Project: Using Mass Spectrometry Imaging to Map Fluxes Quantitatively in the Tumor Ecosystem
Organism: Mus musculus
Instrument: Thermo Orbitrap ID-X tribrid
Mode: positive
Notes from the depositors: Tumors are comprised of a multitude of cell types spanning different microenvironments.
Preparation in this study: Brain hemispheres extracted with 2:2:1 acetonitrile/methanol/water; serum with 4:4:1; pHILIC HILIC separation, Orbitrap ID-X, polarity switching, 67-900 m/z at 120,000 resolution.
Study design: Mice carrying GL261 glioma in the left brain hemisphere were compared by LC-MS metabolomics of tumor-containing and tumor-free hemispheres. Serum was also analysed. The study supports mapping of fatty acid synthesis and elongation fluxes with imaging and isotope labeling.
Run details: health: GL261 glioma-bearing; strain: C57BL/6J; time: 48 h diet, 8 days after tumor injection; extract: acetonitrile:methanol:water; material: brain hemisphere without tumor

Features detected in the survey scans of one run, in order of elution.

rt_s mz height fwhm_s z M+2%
833 105.954 5.3e3 20 - -
833 100.112 5.2e3 36 - -
833 470.803 5.2e3 8 - -
833 604.811 5.1e3 8 - -
833 147.113 5.1e3 68 - -
833 113.071 5.0e3 12 - -
833 118.086 4.9e3 14 - -
833 97.991 4.9e3 24 - -
833 472.802 4.9e3 6 - -
833 105.055 4.8e3 24 - -
833 153.091 4.6e3 14 - -
833 171.149 4.4e3 30 - -
833 273.922 4.2e3 26 - -
833 155.070 4.2e3 42 - -
833 164.067 4.0e3 28 - -
833 110.060 3.9e3 42 - -
833 100.039 3.5e3 16 - -
835 258.891 1.9e4 12 - -
835 434.855 1.7e4 16 - -
835 158.959 1.3e4 22 - -
835 280.873 9.0e3 16 - -
835 296.876 6.5e3 14 - -
835 139.018 5.2e3 20 - -
835 132.102 4.6e3 12 - -
835 84.044 3.1e3 14 - -
835 494.793 2.9e3 12 - -
835 120.023 2.8e3 14 - -
835 202.922 2.3e3 40 - -
837 179.060 8.5e3 14 - -
837 456.837 7.7e3 14 - -
837 610.819 6.0e3 16 - -
837 203.139 3.8e3 22 - -
837 476.811 3.5e3 14 - -
837 634.765 2.8e3 10 - -
837 590.801 2.7e3 22 - -
837 478.819 2.5e3 16 - -
839 220.931 5.9e3 18 - -
839 157.028 5.8e3 24 - -
839 152.071 4.1e3 24 - -
839 86.096 3.2e3 14 - -
